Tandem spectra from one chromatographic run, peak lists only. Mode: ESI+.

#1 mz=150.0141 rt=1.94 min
m/z;intensidad
122.019;1000
150.014;892
99.003;343
105.033;260
132.004;180
125.961;154
107.950;113
128.019;91
130.966;81
89.940;68
97.007;67
90.903;50

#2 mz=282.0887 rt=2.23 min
m/z;intensidad
206.039;1000
124.087;651
158.007;421
108.044;287
282.089;193
92.049;161
125.091;139
207.042;130
205.047;104
213.113;78
109.048;73
204.044;70
157.015;59
122.071;49
110.060;47
159.010;44
68.050;33
156.012;31

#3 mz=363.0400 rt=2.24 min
m/z;intensidad
353.059;1000
363.043;565
208.039;479
335.048;443
323.052;113
271.085;96
132.834;89
151.829;88
325.869;87
149.024;84

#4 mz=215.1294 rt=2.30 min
m/z;intensidad
215.129;1000
157.026;187
213.114;56
176.937;33
162.064;29
202.241;26

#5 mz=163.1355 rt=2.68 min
m/z;intensidad
139.982;1000
148.112;968
116.966;505
140.030;306
105.033;268
80.945;154
84.960;123
140.982;67
163.135;60
149.115;53
102.970;38
117.966;37

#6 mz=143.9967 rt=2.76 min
m/z;intensidad
84.960;1000
122.019;336
79.018;332
102.970;273
88.023;254
120.981;156
56.965;82
120.024;67
97.008;47
70.013;39
121.966;39

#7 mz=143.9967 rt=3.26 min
m/z;intensidad
84.960;1000
79.018;654
88.023;454
122.019;404
102.970;276
120.981;153
56.965;131
120.023;75
70.013;75
121.966;62
97.008;46
134.012;34

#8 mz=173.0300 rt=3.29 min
m/z;intensidad
150.014;1000
122.019;620
148.977;273
132.003;148
149.940;145
130.966;102
99.003;90
125.961;65
90.903;54
107.950;50

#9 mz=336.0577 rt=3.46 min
m/z;intensidad
278.083;1000
336.058;390
123.079;389
213.113;121
214.121;96
279.086;42

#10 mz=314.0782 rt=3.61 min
m/z;intensidad
156.077;1000
158.007;694
108.044;493
314.080;292
92.049;215
149.060;179
157.081;162
245.103;157
220.021;101
158.082;97
157.015;83
159.011;48
230.080;45
246.105;44
155.069;41
109.048;40
156.011;38
173.059;36
247.110;32
93.053;31

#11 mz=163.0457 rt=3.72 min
m/z;intensidad
139.982;1000
140.030;833
105.033;526
116.966;526
163.046;479
84.960;464
80.945;159
102.970;137
120.981;81
100.024;60
140.982;41

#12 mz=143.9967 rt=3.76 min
m/z;intensidad
84.960;1000
79.018;921
88.023;672
122.019;423
102.970;255
56.965;181
120.981;144
70.013;112
121.966;83
120.024;76
97.028;48
97.008;47
134.013;38

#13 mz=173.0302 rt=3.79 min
m/z;intensidad
150.014;1000
122.019;586
148.977;165
132.004;153
99.003;107
130.966;83
149.941;76
125.961;40

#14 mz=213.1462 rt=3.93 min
m/z;intensidad
213.145;1000
88.076;454
149.940;236
83.022;232
131.930;128
172.978;79
57.070;58
82.945;53

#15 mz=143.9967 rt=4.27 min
m/z;intensidad
79.018;1000
88.023;695
84.960;664
122.019;302
102.970;170
56.965;159
120.981;105
70.013;105
121.966;83
120.024;51
97.028;40
97.008;37

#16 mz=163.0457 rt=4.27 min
m/z;intensidad
140.030;1000
139.982;818
105.033;798
163.046;555
84.960;442
116.966;340
80.945;133
102.970;131
120.981;94
100.024;44
138.034;42
118.035;33

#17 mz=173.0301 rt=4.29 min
m/z;intensidad
150.014;1000
122.019;715
132.004;173
148.977;139
149.941;114
99.003;104
130.967;65
90.903;35
173.031;34
125.961;33
131.930;33
107.951;31

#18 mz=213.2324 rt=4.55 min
m/z;intensidad
213.232;1000
149.941;336
88.076;304
129.138;79
83.022;55
193.803;48
120.964;42
66.060;38

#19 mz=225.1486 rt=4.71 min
m/z;intensidad
225.149;1000
162.007;337
84.960;185
143.997;104
180.018;47
102.970;39
159.969;28
161.969;28
113.963;15
116.002;14
156.975;14
57.070;13
117.979;13
177.956;12
201.974;11

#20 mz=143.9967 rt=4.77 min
m/z;intensidad
79.018;1000
88.023;707
84.960;432
122.019;236
56.965;156
70.013;130
102.970;112
121.966;109
120.981;63
97.028;35
81.014;34

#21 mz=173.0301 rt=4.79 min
m/z;intensidad
150.014;1000
122.019;641
132.004;177
149.941;135
99.003;109
148.977;88
90.903;53
131.930;42
173.030;32
130.966;31

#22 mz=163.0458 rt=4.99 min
m/z;intensidad
140.030;1000
105.034;756
163.046;540
139.982;451
116.966;264
84.960;258
100.025;114
113.964;99
102.971;90
118.035;48
138.034;40
80.945;37
122.019;32

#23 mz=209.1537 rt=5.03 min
m/z;intensidad
209.153;1000
84.960;880
143.997;268
102.970;187
120.981;128
167.977;46
125.986;43
117.960;43
145.001;41
146.030;37
185.989;33

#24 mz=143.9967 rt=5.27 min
m/z;intensidad
79.018;1000
88.023;710
121.966;410
84.960;333
122.019;167
56.965;139
70.013;123
102.970;81
62.929;72
120.981;43
97.028;35
103.956;35

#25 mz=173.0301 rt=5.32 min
m/z;intensidad
150.014;1000
122.019;674
149.940;273
132.004;163
99.003;115
148.977;102
90.903;82
131.930;82
130.966;45
173.030;34
167.951;33

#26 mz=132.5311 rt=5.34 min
m/z;intensidad
88.004;1000
88.023;972
89.002;850
97.010;740
98.007;723
97.028;312
115.964;246
117.959;196
56.965;182
79.018;173
60.045;157
122.019;121
86.097;67
90.001;65
116.972;64
77.013;61
72.937;59
100.014;51
118.967;45
99.004;44
74.976;40
106.015;38

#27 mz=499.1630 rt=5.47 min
m/z;intensidad
143.002;1000
161.012;848
98.975;559
499.164;549
185.012;476
471.168;403
277.074;353
251.059;353
116.986;321
453.159;241
295.085;175
124.991;159
134.996;156
203.023;153
259.064;152
365.090;125
265.074;114
119.086;111
56.965;98
235.064;85
269.068;44
472.171;41

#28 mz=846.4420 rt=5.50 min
m/z;intensidad
119.086;1000
135.080;284
415.211;138
281.138;48
120.089;44
107.086;40
69.034;37

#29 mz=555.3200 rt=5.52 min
m/z;intensidad
141.113;1000
140.068;395
112.087;112
98.072;43
119.086;41
141.071;37
110.113;32
333.818;32
87.036;31

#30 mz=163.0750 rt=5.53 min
m/z;intensidad
105.033;1000
140.030;870
139.982;404
163.076;274
113.964;259
116.966;209
131.974;206
100.024;200
84.960;188
118.035;103
72.937;56
140.973;51
138.034;39
90.948;36
102.971;34
106.037;34
122.020;32
131.946;30

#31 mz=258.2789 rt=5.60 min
m/z;intensidad
258.279;1000
235.960;121
229.866;70
106.007;59

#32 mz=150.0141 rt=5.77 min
m/z;intensidad
87.004;1000
105.034;789
122.020;454
67.935;425
150.014;382
126.972;346
113.964;303
140.951;298
140.030;213
128.019;213
95.031;196
86.026;183
86.006;179
106.037;107
99.003;98
96.009;93
109.076;87
100.025;86
131.974;81
144.983;79
110.020;77
110.084;74

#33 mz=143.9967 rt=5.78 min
m/z;intensidad
79.018;1000
88.023;706
121.966;322
84.960;228
56.965;145
70.013;115
122.019;94
102.970;56
62.929;55
97.028;42
120.981;30

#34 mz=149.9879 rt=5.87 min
m/z;intensidad
87.004;1000
105.033;757
122.019;662
67.935;530
126.972;456
144.983;446
140.030;364
113.964;327
128.019;268
140.951;265
96.009;132
99.003;127
100.024;112
110.083;112
131.974;104
118.035;96
95.031;91
68.943;89
109.076;84
77.999;84
86.026;83
86.006;74

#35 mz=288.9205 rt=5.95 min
m/z;intensidad
90.977;1000
242.907;162
220.936;130
126.949;89
152.968;81
237.909;81
148.958;70
128.096;68
71.880;61
50.054;54

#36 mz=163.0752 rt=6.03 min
m/z;intensidad
105.033;1000
140.030;795
113.964;393
139.982;338
163.076;276
131.974;263
84.960;187
100.024;175
116.966;155
118.035;151
72.937;81
122.019;36
128.852;36
136.087;35
134.014;33

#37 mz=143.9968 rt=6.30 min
m/z;intensidad
79.018;1000
88.023;713
121.966;331
84.960;156
56.965;146
70.013;116
122.019;57
62.929;54
102.970;43
97.028;40

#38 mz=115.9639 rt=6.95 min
m/z;intensidad
70.065;1000
72.028;492
74.938;312
92.948;177
59.061;144
73.076;136
81.033;130
60.045;126
71.029;117
56.965;67
56.050;58
74.060;58
115.964;57
113.963;48
83.038;43
92.999;38

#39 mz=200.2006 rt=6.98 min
m/z;intensidad
131.974;1000
149.985;551
128.951;455
200.201;360
177.980;357
146.961;328
117.960;325
115.979;310
159.969;301
158.962;229
153.955;213
135.970;198
135.945;191
74.097;158
88.968;145
155.975;141
177.957;127
125.961;114
69.070;62
114.983;61
55.935;56
133.990;53

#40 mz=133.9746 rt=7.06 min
m/z;intensidad
90.001;1000
99.006;741
91.000;352
89.002;308
100.006;271
98.007;270
119.957;244
101.011;189
117.959;97
108.011;75
121.957;73
102.010;50
118.960;44
120.965;42
110.016;42

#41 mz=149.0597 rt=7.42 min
m/z;intensidad
149.060;1000
67.935;921
105.033;825
126.972;708
144.983;566
140.951;419
146.974;166
95.031;77
128.951;73
110.084;60
51.940;53
123.964;52
86.007;48
108.056;43
85.946;43
121.967;42
124.968;40
103.956;40
81.087;40
80.068;39

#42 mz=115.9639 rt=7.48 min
m/z;intensidad
70.065;1000
72.028;460
74.938;371
73.076;267
92.948;233
59.061;198
60.045;163
71.029;135
115.964;131
74.060;131
81.033;129
92.999;59
67.935;58
83.038;53
92.000;39
110.959;32
56.050;31
96.106;31
57.935;31
74.096;30

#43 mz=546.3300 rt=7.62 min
m/z;intensidad
375.172;1000
319.108;587
431.234;568
263.046;262
487.300;256
57.070;199
376.174;133
509.698;71
266.219;67
103.996;58
109.918;57

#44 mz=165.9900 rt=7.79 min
m/z;intensidad
84.960;1000
124.087;314
102.970;267
120.981;141
142.967;120
125.082;115
115.964;91
83.060;75
143.997;68
148.087;67
125.986;35
125.071;33
133.974;33

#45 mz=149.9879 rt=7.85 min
m/z;intensidad
67.935;1000
126.972;824
144.983;571
87.004;497
140.951;454
105.034;277
109.076;200
110.084;190
98.013;182
146.974;147
96.009;141
85.946;118
51.940;116
103.956;115
131.974;67
68.943;67
128.951;61
113.964;61
119.951;60
91.054;60
133.076;59
86.007;57

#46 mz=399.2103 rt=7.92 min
m/z;intensidad
399.210;1000
117.959;511
57.070;384
115.964;306
135.970;263
335.820;159
129.055;111
147.065;91
334.826;91
71.086;82
394.963;76
173.979;65
228.082;62
54.026;55
53.002;51
57.065;51

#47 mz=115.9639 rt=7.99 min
m/z;intensidad
70.065;1000
74.938;474
73.076;384
59.061;338
72.028;253
92.948;223
60.045;212
56.050;187
74.060;78
71.029;67
113.964;66
115.964;55
81.033;40
110.958;40
83.038;39
54.905;35
80.035;31

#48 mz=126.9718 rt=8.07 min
m/z;intensidad
84.960;1000
59.061;696
85.076;581
102.970;262
67.935;232
109.028;183
69.034;183
109.076;100
85.040;95
116.971;85
82.065;81
102.956;81
99.092;80
120.980;79
84.044;78
58.066;77
85.051;73
126.972;72
56.965;63
68.050;60
103.956;52
85.946;51

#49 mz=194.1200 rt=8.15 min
m/z;intensidad
194.117;1000
135.044;566
58.066;171
89.060;74
112.967;71
125.964;68
155.975;65
130.977;45
68.943;23
143.974;22

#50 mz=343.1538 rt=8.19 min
m/z;intensidad
163.076;1000
105.034;670
297.891;117
162.907;66
97.048;63
80.948;61

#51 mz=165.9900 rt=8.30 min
m/z;intensidad
124.087;1000
84.960;724
125.082;392
142.967;266
83.060;247
115.964;211
102.970;192
148.087;178
107.060;102
116.972;100
120.981;92
125.071;88
59.061;75
102.956;68
149.071;67
143.997;53
133.975;51
149.082;50

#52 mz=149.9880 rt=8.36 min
m/z;intensidad
126.972;1000
67.935;905
87.004;845
144.982;643
140.951;537
105.034;356
110.084;286
109.076;286
113.964;278
146.974;200
133.076;170
98.014;156
96.009;88
123.092;80
68.943;77
131.974;70
68.050;70
110.060;69
91.054;67
86.006;64
103.956;59
108.056;56

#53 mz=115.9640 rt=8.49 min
m/z;intensidad
70.065;1000
73.076;646
59.061;510
56.050;330
60.045;300
74.938;274
74.060;147
92.948;74
85.040;67
72.028;47
57.034;41
58.066;37
103.017;36
100.078;31

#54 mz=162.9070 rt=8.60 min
m/z;intensidad
105.034;1000
123.079;73
122.071;70
131.974;65
140.082;50
136.087;42
87.912;42
120.875;37
58.025;36

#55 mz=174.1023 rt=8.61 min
m/z;intensidad
153.937;1000
135.927;209
171.947;106
94.899;101
135.092;81
136.088;53
148.086;52
153.981;50
130.922;48
135.066;48
68.881;46
57.916;43
56.001;40

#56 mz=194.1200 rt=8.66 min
m/z;intensidad
194.117;1000
135.044;497
58.066;157
89.060;111
112.967;25
136.087;24
135.092;21
107.049;21
149.060;20
133.086;18
124.087;17
136.047;17
138.066;16
102.948;15

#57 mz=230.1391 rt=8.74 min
m/z;intensidad
230.141;1000
121.973;422
165.962;383
184.889;212
148.087;114
119.957;106
118.949;87
136.960;87
120.965;86
177.922;53
209.891;50

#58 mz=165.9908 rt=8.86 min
m/z;intensidad
124.087;1000
125.082;408
83.060;301
148.087;236
142.967;123
107.060;108
125.071;93
149.082;79
59.061;70
84.960;67
115.964;66
149.071;48
84.044;43
116.972;33
123.091;31

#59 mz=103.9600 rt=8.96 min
m/z;intensidad
62.929;1000
58.066;955
59.061;279
64.016;167
61.040;100
60.064;82
60.045;74
62.049;58
60.958;42

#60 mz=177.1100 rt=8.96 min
m/z;intensidad
177.114;1000
153.937;838
136.087;381
88.021;339
119.049;263
135.927;245
94.899;202
137.095;82
58.066;74
171.948;72
149.024;65
118.967;60
137.082;58
135.092;55
145.870;53
135.067;51
105.134;49
135.056;47

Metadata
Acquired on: Q Exactive
Sample: method: C18 reversed-phase, positive mode, Q Exactive; run type: blank
Data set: SEED - - part 1 Jan 2018
Repository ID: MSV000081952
